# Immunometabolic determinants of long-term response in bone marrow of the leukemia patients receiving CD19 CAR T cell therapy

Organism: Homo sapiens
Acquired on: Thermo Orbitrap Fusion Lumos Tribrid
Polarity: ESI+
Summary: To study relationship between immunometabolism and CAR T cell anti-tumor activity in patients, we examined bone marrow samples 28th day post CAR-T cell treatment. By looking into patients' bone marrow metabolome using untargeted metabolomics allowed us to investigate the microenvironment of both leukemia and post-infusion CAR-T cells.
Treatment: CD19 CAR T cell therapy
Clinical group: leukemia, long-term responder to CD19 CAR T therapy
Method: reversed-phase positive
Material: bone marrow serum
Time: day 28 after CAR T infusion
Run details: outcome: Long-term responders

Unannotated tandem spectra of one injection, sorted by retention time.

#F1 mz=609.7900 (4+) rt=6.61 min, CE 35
941.471 22
703.813 22
662.296 36
605.537 21
605.285 22
601.284 41
601.034 27
600.783 32
531.249 23
458.216 27
457.715 47
422.196 26
320.160 43
120.080 100

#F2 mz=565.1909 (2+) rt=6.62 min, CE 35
565.190 100
556.677 3
492.157 7
491.656 21
483.146 3
482.649 3
440.142 4
389.619 3
375.622 3
325.096 4
311.100 4
302.588 2
178.289 5
120.080 14

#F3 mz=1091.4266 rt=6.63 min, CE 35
1079.422 48
987.644 57
742.292 69
741.289 100
436.178 49
351.932 45
231.025 48
215.117 43
211.788 47
113.991 49
91.005 51

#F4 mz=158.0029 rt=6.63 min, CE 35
125.002 24
106.992 56
97.007 94
95.085 3
93.946 3
80.945 2
78.997 100
75.935 4
74.937 2
70.065 2
63.002 5
60.986 21
58.065 2
56.965 3

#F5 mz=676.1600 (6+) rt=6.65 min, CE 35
938.451 33
938.200 36
796.585 33
796.385 31
773.579 33
773.378 32
751.163 35
750.962 45
750.762 45
663.989 32
663.822 32
221.129 100
191.066 71
136.076 82

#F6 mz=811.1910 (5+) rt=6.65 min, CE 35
1113.874 18
966.724 17
952.460 43
952.209 63
951.959 50
951.709 20
811.192 81
796.586 18
796.386 20
249.123 26
221.128 100
191.066 25
136.075 50
120.081 22

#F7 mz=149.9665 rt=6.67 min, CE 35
140.827 32
132.003 33
126.972 39
122.019 46
99.003 74
91.054 45
80.993 30
78.997 69
67.935 53
66.042 36
65.038 32
60.986 33
45.033 55
42.034 100

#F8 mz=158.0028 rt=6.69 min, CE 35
125.002 20
116.966 2
116.962 2
106.992 51
102.013 2
97.007 91
78.997 100
75.935 5
70.065 2
63.002 4
60.986 22
58.065 2
56.965 2

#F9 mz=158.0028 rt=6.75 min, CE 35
125.002 20
120.023 2
106.992 56
102.013 3
97.007 92
95.085 3
93.946 2
80.945 3
78.997 100
75.935 6
74.937 2
63.002 4
60.986 21

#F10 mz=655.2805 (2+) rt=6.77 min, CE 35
892.367 32
821.330 52
708.249 22
602.313 21
489.228 69
418.193 48
289.150 64
271.139 20
242.077 21
187.071 28
175.107 100
129.102 53
120.080 39
118.086 58

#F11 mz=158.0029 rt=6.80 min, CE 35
130.008 2
125.002 30
120.023 7
106.992 21
97.007 100
93.946 2
78.997 42
75.935 3
60.986 9

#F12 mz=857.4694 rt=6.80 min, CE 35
857.469 100
855.868 4
855.766 5
855.666 4
855.569 5
855.470 3
852.965 4
851.666 4
817.570 3
817.444 7
817.318 8
817.194 6
260.106 3
178.284 3

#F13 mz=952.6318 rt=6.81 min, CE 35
952.632 100
950.963 3
950.852 6
950.741 5
950.630 4
950.522 4
950.407 3
950.300 4
947.851 3
947.632 3
947.517 4
933.935 3
913.497 3
260.106 4

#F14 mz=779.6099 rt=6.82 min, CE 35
779.609 100
778.067 4
777.973 5
777.886 3
726.949 3
726.840 6
726.728 4
726.617 7
726.506 3
725.927 3
682.631 3
260.106 3
149.618 3
149.610 3

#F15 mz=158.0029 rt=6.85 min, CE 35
125.002 27
120.023 8
106.992 23
97.007 100
78.997 41
75.935 5
60.986 9

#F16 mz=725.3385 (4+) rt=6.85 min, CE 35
885.749 15
885.415 28
885.080 35
884.746 20
879.411 12
879.077 16
856.070 16
806.712 12
457.715 15
422.197 11
334.143 12
248.114 11
247.111 100
120.081 53

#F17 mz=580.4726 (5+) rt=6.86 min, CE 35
801.376 10
712.818 9
703.815 16
662.797 18
662.295 23
531.750 14
531.248 23
458.215 12
457.714 33
422.195 24
386.678 9
247.111 71
121.084 10
120.080 100

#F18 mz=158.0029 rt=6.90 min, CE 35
130.008 2
125.002 30
120.023 9
106.992 25
102.013 3
97.007 100
93.946 3
78.997 47
75.935 4
70.065 2
60.986 8

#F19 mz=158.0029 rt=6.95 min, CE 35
125.002 23
106.992 50
97.007 92
93.946 2
80.945 2
78.997 100
75.935 6
70.065 3
63.002 4
60.986 23
56.965 2
43.018 3

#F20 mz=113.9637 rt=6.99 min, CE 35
91.057 6
82.013 9
80.034 17
73.047 7
72.937 4
71.029 100
68.049 4
62.024 8
58.998 7
44.049 5
44.013 4
42.034 13
41.038 5
40.987 8

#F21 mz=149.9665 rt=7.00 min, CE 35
130.011 26
122.019 48
99.003 42
91.054 100
88.039 33
79.054 48
78.997 34
76.876 25
67.935 56
56.965 29
45.033 66
43.018 26
42.034 80

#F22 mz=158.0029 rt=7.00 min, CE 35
125.002 26
120.023 8
106.992 24
97.007 100
78.997 40
75.935 4
60.986 9
43.018 3

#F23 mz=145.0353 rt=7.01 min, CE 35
122.019 100
121.966 10
104.008 20
103.955 6
99.003 16
97.007 57
93.036 13
81.014 5
80.992 10
78.997 76
75.026 21
62.929 40
60.986 39
43.018 16

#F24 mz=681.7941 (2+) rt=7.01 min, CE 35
761.272 31
596.194 38
442.156 34
295.103 66
289.150 41
238.082 46
187.071 46
175.108 36
149.631 45
149.621 82
149.611 100
149.601 61
129.102 43
118.086 39

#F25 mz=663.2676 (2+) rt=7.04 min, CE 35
1073.416 4
927.354 4
926.350 8
869.328 4
741.288 4
740.286 11
611.243 4
497.200 7
382.173 5
253.118 21
240.134 5
121.084 5
120.080 100
106.050 6

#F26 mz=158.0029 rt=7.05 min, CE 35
130.008 3
125.002 25
120.023 8
106.992 25
102.013 2
97.007 100
78.997 44
75.935 4
70.065 3
60.986 9

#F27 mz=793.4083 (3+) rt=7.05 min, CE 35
934.025 40
933.524 100
933.022 88
793.408 27
764.427 49
763.925 53
717.392 27
717.058 63
716.724 44
514.178 31
339.203 16
284.124 15
213.087 32
183.149 14

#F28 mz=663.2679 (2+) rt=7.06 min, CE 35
927.347 5
741.284 10
740.286 5
497.198 8
382.171 5
337.149 4
268.128 5
254.121 6
253.118 19
240.134 7
178.291 9
121.084 16
120.080 100
106.049 5

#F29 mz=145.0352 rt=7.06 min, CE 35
122.019 100
121.966 6
104.008 19
103.955 5
99.003 14
97.007 53
93.036 10
81.014 5
80.992 9
78.997 71
75.026 16
62.929 35
60.986 38
43.018 13

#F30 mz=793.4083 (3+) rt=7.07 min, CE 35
934.526 31
934.025 70
933.523 100
933.022 21
764.928 28
764.426 49
763.925 20
717.726 25
717.392 41
717.057 53
514.178 27
284.124 12
213.087 29
183.149 14

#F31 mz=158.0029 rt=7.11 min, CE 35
148.018 2
125.002 27
120.023 8
116.962 2
106.992 23
102.013 3
97.007 100
93.946 2
78.997 48
75.935 4
60.986 10

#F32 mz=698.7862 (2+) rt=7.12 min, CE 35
1074.423 8
1073.423 9
926.352 10
869.329 7
740.287 18
611.246 10
497.200 11
382.173 10
324.156 13
240.135 9
235.108 11
207.113 7
177.087 65
120.081 100

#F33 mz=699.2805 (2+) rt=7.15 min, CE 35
1074.406 9
927.336 10
870.314 6
741.271 20
498.184 7
345.104 7
324.156 14
268.129 7
240.134 14
235.108 14
207.113 10
177.087 75
159.076 7
120.081 100

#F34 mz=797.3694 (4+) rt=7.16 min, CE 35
1019.473 17
1019.137 65
1018.804 100
1018.471 51
964.785 27
964.451 48
964.115 31
958.444 13
870.871 12
793.116 22
178.288 18
136.075 37
133.060 56
110.071 19

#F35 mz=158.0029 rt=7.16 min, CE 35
148.018 2
125.002 27
120.023 9
106.992 21
97.007 100
78.997 43
75.935 4
74.937 2
60.986 10

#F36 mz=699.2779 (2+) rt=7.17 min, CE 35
1075.401 6
928.334 6
742.269 14
741.266 10
498.181 7
324.154 11
240.134 11
235.108 10
185.055 6
178.090 8
177.087 69
159.076 8
121.084 16
120.080 100

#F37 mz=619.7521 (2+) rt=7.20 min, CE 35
926.346 5
741.285 4
740.283 10
611.240 4
497.198 8
382.171 4
337.150 4
313.154 6
240.134 7
230.077 4
177.102 6
166.086 57
121.084 5
120.080 100

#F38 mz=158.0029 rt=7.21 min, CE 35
125.002 25
116.962 3
106.992 46
97.007 89
95.085 3
93.946 4
78.997 100
75.935 8
75.026 3
70.065 3
63.002 3
60.986 20
58.065 3
55.054 3

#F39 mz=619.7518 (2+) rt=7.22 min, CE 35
927.350 4
741.287 8
740.284 6
498.202 3
497.199 4
382.172 3
313.155 4
240.134 5
230.077 3
177.102 6
167.090 11
166.086 49
121.084 18
120.081 100

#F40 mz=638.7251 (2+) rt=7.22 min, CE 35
638.724 100
630.212 3
565.691 5
565.190 12
556.680 3
556.185 3
542.187 3
491.656 6
483.148 3
482.651 5
454.140 3
375.621 3
325.097 3
120.080 24

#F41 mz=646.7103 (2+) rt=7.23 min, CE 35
665.161 12
646.711 58
624.211 9
551.177 9
550.676 31
550.174 44
490.637 7
339.074 7
166.086 20
131.049 14
121.084 7
120.080 100
105.069 7
104.061 9

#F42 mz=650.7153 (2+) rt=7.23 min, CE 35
1117.328 4
655.157 3
650.710 14
642.208 5
641.709 6
637.146 5
633.201 3
632.703 3
554.178 4
313.154 3
178.292 4
166.086 24
121.084 6
120.080 100

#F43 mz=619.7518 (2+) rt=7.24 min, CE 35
742.286 5
741.287 8
740.279 5
567.552 5
327.095 5
313.155 5
251.193 4
178.291 29
177.102 4
167.089 18
166.086 51
122.087 4
121.084 27
120.080 100

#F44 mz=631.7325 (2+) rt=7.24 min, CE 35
950.303 8
764.241 5
635.200 4
631.736 44
535.194 4
475.658 6
313.155 5
177.102 6
166.086 35
149.628 5
149.618 7
149.608 8
121.084 9
120.081 100

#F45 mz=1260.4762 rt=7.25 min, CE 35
1260.476 100
1113.406 16
966.339 10
863.313 15
764.285 50
762.265 12
734.271 28
617.217 26
605.229 10
519.180 30
470.148 32
453.122 10
447.195 46
367.122 10

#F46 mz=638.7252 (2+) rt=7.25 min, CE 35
640.226 55
566.193 23
565.691 39
556.681 20
492.157 19
178.286 22
149.633 31
149.624 54
149.614 87
149.604 54
149.594 30
149.576 16
121.084 17
120.080 100

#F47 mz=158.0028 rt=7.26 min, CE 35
125.002 19
116.962 3
106.992 49
102.013 2
97.007 85
95.085 2
93.946 3
78.997 100
75.935 8
74.937 3
63.002 4
60.986 20
43.018 3
41.038 3

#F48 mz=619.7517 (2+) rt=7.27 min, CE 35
928.335 3
927.332 3
741.272 6
497.198 3
313.154 5
268.129 3
244.092 3
240.134 7
185.055 3
177.102 5
167.089 8
166.086 53
121.084 12
120.080 100

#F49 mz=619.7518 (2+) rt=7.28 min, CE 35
927.339 5
741.274 8
740.287 5
497.200 5
382.173 3
313.156 6
268.130 4
240.135 9
205.097 3
177.102 6
167.089 6
166.086 68
121.084 7
120.081 100

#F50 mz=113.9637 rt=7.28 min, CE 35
100.024 4
82.013 8
80.034 17
73.047 3
71.029 100
68.049 4
62.024 12
58.998 7
44.049 5
44.013 4
43.018 3
42.034 14
41.038 4
40.987 7

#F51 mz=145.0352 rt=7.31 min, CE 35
122.019 100
121.966 9
104.008 26
103.955 4
99.044 5
99.003 16
97.007 58
93.036 9
80.992 9
78.997 72
75.026 12
62.929 40
60.986 37
43.018 14

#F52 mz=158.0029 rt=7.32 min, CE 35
125.002 24
106.992 52
102.013 3
97.007 92
95.085 3
93.946 3
78.997 100
75.935 10
70.065 4
63.002 5
60.986 18
57.070 5
46.065 5
41.038 4

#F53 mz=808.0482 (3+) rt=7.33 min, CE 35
1146.038 74
1145.539 79
1089.020 72
1088.518 94
1053.000 46
1009.484 68
966.470 67
965.968 100
892.434 57
806.411 65
802.375 69
247.103 72
133.061 67
110.071 64

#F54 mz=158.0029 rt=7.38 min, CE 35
148.018 2
130.008 3
125.002 26
120.023 10
106.992 27
102.013 3
97.007 100
93.946 3
78.997 46
75.935 6
75.026 3
70.065 3
60.986 10
43.018 2

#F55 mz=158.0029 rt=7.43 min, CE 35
130.007 3
125.002 23
106.992 52
102.013 3
97.007 87
95.085 4
93.946 3
78.997 100
75.935 8
75.026 4
70.065 3
63.002 5
60.986 19
43.018 3

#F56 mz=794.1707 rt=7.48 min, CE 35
792.221 45
790.323 47
738.905 50
714.388 53
714.054 55
713.720 51
682.865 46
682.364 61
671.702 42
671.367 68
671.034 66
626.834 46
178.289 100
136.075 70

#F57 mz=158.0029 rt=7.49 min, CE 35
125.002 20
120.023 4
116.962 3
106.992 44
97.007 80
95.085 3
93.946 3
78.997 100
75.935 11
74.937 3
70.065 3
63.002 4
60.986 23
43.018 2

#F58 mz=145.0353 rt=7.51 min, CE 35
122.019 100
121.966 10
104.008 21
103.955 6
99.044 4
99.003 16
97.007 54
93.036 10
80.992 10
78.997 80
75.026 12
62.929 42
60.986 40
43.018 12

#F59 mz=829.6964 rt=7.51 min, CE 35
829.697 100
827.947 3
827.821 3
827.696 5
827.572 5
827.447 5
827.321 3
817.318 5
817.192 5
817.068 5
816.942 5
816.816 3
129.102 5
120.080 2

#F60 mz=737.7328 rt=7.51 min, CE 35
737.731 100
736.066 3
735.955 4
735.845 6
735.732 5
735.621 4
735.511 3
726.728 3
726.616 5
726.505 6
726.394 5
726.283 6
726.172 3
129.102 4

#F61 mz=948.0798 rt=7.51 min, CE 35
948.081 100
945.936 4
945.792 6
945.653 7
945.506 4
945.365 4
933.932 5
933.788 8
933.646 4
933.502 6
933.360 5
933.218 3
213.087 3
129.102 8

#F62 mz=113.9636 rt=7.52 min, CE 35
100.024 4
82.013 9
80.034 16
72.937 2
71.029 100
68.049 4
62.024 11
58.998 6
44.049 5
44.013 3
43.018 2
42.034 14
41.038 5
40.987 7

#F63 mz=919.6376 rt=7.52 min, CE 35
919.644 100
917.641 5
917.497 4
917.352 5
917.212 5
917.069 3
913.353 3
904.780 3
889.342 3
889.200 4
215.103 4
187.108 18
129.102 9
120.081 3

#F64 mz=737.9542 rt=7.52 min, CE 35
737.951 100
736.067 4
735.954 8
735.842 7
735.732 10
735.621 8
735.508 6
726.728 5
726.615 7
726.504 13
726.394 11
726.282 9
726.171 6
129.102 7

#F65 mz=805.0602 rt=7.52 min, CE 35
805.062 100
803.188 2
803.062 2
802.935 4
802.813 3
802.687 3
802.561 2
778.427 2
778.298 1
778.175 2
215.103 3
187.108 15
129.102 6
120.081 2

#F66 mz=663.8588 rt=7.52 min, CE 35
663.861 100
662.359 8
662.258 6
662.159 5
662.059 3
654.155 4
654.056 4
653.955 9
653.854 6
653.754 5
653.655 5
178.291 3
129.102 4
120.080 4

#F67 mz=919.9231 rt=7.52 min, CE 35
919.928 100
917.785 3
917.642 7
917.506 2
917.353 3
917.212 2
917.068 3
905.069 3
889.056 3
888.915 2
215.103 4
187.108 17
129.102 8
120.081 2

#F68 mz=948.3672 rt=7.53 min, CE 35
948.365 100
945.935 4
945.794 7
945.653 6
945.508 6
941.647 4
934.074 4
933.788 7
933.646 7
933.502 8
933.360 6
213.087 4
178.288 8
129.102 9

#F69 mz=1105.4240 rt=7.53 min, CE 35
1105.426 100
1103.589 57
1103.421 47
1103.255 96
1103.088 82
1102.922 50
1102.755 60
1089.246 51
1089.086 70
1088.753 58
1088.586 53
1069.413 44
129.102 85
122.879 44

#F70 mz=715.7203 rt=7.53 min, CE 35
715.719 100
714.163 2
714.053 2
713.941 3
713.831 2
713.718 3
713.611 2
713.497 2
215.102 3
188.111 2
187.107 18
178.289 4
129.102 5
120.080 3

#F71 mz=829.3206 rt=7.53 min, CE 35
829.320 100
827.819 12
827.690 14
827.567 20
827.445 18
827.318 22
827.196 13
824.193 12
823.945 10
817.191 11
817.066 23
816.939 41
816.815 17
129.102 20

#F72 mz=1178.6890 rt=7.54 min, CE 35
1178.688 33
1142.303 18
1142.176 21
1122.172 22
1122.047 26
1121.921 28
1121.794 21
1097.594 27
292.103 36
274.092 100
217.082 19
204.087 40
186.076 32
126.055 24

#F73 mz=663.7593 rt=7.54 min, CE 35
663.756 100
662.255 10
662.155 11
662.055 14
659.353 8
654.054 6
653.951 12
653.852 14
653.750 10
653.650 6
653.553 6
187.107 6
178.284 6
129.101 8

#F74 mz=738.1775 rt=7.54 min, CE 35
738.175 100
736.060 20
735.953 23
735.840 31
735.729 47
735.621 23
732.730 11
726.726 26
726.613 21
726.502 38
726.391 34
178.284 16
129.102 23
120.080 14

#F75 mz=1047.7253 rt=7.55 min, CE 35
1047.726 17
997.488 15
997.375 12
997.264 12
997.152 13
292.103 35
274.092 100
217.082 18
204.087 44
186.076 30
161.092 16
144.065 14
138.055 15
126.055 22

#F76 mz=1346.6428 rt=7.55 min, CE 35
1346.640 100
1305.487 23
1305.344 33
1305.201 35
1305.056 31
1304.911 25
1282.195 22
1282.051 25
1281.906 27
1097.593 29
292.103 20
274.092 56
204.086 27
186.076 21

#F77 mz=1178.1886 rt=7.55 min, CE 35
1178.185 22
1142.176 22
1142.050 26
1141.924 22
1122.172 27
1122.045 36
1121.920 25
1121.794 33
1121.668 22
1097.592 28
292.102 36
274.092 100
204.086 37
186.076 27

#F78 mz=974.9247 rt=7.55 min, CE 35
974.920 100
973.138 8
973.030 6
965.250 14
965.138 11
965.026 15
964.915 18
964.803 15
964.691 16
964.579 12
838.438 10
217.081 19
189.087 12
161.092 18

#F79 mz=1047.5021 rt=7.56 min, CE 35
1047.501 24
997.378 17
292.103 35
274.092 100
217.082 18
204.086 40
189.087 12
186.076 28
178.291 28
161.092 16
144.065 15
138.055 14
126.055 21

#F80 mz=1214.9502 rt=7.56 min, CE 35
1214.949 34
1178.941 15
1178.815 19
1178.688 23
1178.564 23
1178.439 26
1178.311 14
1097.594 22
292.103 36
274.092 100
204.087 28
186.076 18
167.034 14
126.055 18

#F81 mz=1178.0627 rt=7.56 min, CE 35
1142.303 37
1142.056 28
1141.802 21
1122.047 20
1121.922 31
1121.797 35
1121.666 26
1097.596 29
292.103 36
274.092 100
204.086 43
186.076 26
178.290 43
126.055 22

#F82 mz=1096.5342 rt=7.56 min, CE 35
1096.535 100
1094.402 5
1085.659 7
1085.530 10
1085.402 7
1085.279 11
1085.149 11
1076.527 8
1076.274 8
838.440 5
217.082 9
189.087 7
178.286 19
161.092 11

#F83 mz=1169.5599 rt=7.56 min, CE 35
1169.561 24
1133.299 37
1133.174 24
1133.048 22
1113.294 22
1113.169 38
1113.044 40
1112.915 37
1026.560 40
292.103 36
274.092 100
204.086 43
186.076 30
126.055 22

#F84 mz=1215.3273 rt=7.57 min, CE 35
1215.328 23
1178.940 15
1178.814 25
1178.687 32
1178.562 29
1178.437 25
1098.594 14
1097.593 21
292.102 35
274.092 100
204.086 24
186.076 17
178.291 15
126.055 16

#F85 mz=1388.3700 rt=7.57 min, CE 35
1388.368 100
1347.220 33
1347.073 42
1346.931 39
1346.786 51
1346.641 50
1346.496 32
1098.596 18
1097.593 30
292.103 27
274.092 83
204.087 27
186.076 21
126.055 21

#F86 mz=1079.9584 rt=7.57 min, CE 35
1079.956 24
1047.948 10
1047.611 9
292.102 38
275.095 12
274.092 100
217.082 12
204.086 22
197.044 11
186.076 12
167.033 11
138.055 9
126.055 13

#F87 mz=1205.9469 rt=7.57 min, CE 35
1205.947 31
1169.935 23
1169.809 27
1169.682 32
1169.557 22
1169.433 14
1112.916 13
1027.559 14
1026.556 26
292.103 33
274.092 100
204.086 23
186.076 17
126.055 16

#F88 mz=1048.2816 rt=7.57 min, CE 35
1015.492 26
997.594 16
997.368 16
292.102 36
274.091 100
217.081 16
204.086 53
186.076 27
149.625 21
149.615 35
149.605 27
149.595 15
144.065 18
126.054 23

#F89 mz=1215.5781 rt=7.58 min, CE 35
1179.068 23
1178.941 20
1178.816 30
1178.690 27
1178.566 27
1178.437 25
1158.434 22
1097.595 21
292.103 32
275.095 20
274.092 100
204.086 28
178.287 25
126.055 18

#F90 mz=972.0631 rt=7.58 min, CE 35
292.103 35
275.095 12
274.092 100
217.082 12
204.086 23
197.044 11
186.076 12
178.290 36
167.034 10
161.092 13
138.055 10
126.055 11
121.028 9

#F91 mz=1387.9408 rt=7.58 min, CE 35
1387.937 58
1346.936 80
1346.790 65
1346.645 79
1346.500 63
1346.353 25
1305.057 22
1281.911 26
1097.597 39
292.103 30
274.092 100
204.086 34
186.076 23
126.055 23
